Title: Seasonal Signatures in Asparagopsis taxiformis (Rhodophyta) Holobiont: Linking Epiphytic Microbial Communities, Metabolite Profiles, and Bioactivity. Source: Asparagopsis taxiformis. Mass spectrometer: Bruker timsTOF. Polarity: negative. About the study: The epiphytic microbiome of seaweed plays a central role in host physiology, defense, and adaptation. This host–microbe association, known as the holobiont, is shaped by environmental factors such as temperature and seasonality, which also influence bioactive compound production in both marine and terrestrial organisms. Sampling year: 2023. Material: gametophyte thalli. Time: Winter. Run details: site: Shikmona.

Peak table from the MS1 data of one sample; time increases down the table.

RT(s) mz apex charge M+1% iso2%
29 428.6319 1.2e4 - - -
29 298.8059 1.1e4 - - -
29 204.9126 1.0e4 - - -
29 202.8983 1.0e4 - - -
29 448.5957 1.0e4 - - -
29 199.9928 1.0e4 - - -
29 132.9270 1.0e4 - - -
29 206.9103 9.7e3 - - -
29 134.9250 9.3e3 - - -
29 572.5462 9.2e3 - - -
29 201.9909 8.5e3 - - -
29 430.6296 8.0e3 - - -
29 265.8051 7.2e3 - - -
29 269.8007 7.1e3 - - -
29 148.9044 6.6e3 - - -
29 296.8076 5.7e3 - - -
31 172.8431 5.2e6 1 1 48
31 170.8451 2.6e6 1 1 -
31 218.8313 1.9e6 1 1 63
31 216.8331 1.3e6 1 2 -
31 214.8351 6.7e5 1 2 -
31 262.8214 3.4e5 - - -
31 264.8194 3.3e5 - - -
31 128.8933 2.2e5 - - -
31 266.8178 1.7e5 - - -
31 318.7415 1.3e5 - - -
31 320.7394 1.3e5 - - -
31 190.8986 6.9e4 - - -
31 192.8967 6.8e4 - - -
31 366.7282 5.9e4 - - -
31 130.8907 5.4e4 - - -
31 310.8079 4.9e4 - - -
31 146.9492 3.3e4 - - -
31 220.9859 3.3e4 - - -
31 118.9122 3.2e4 - - -
31 120.9101 3.2e4 - - -
31 364.7301 3.1e4 - - -
31 368.7269 3.1e4 - - -
31 192.9912 2.9e4 - - -
31 324.9871 1.8e4 - - -
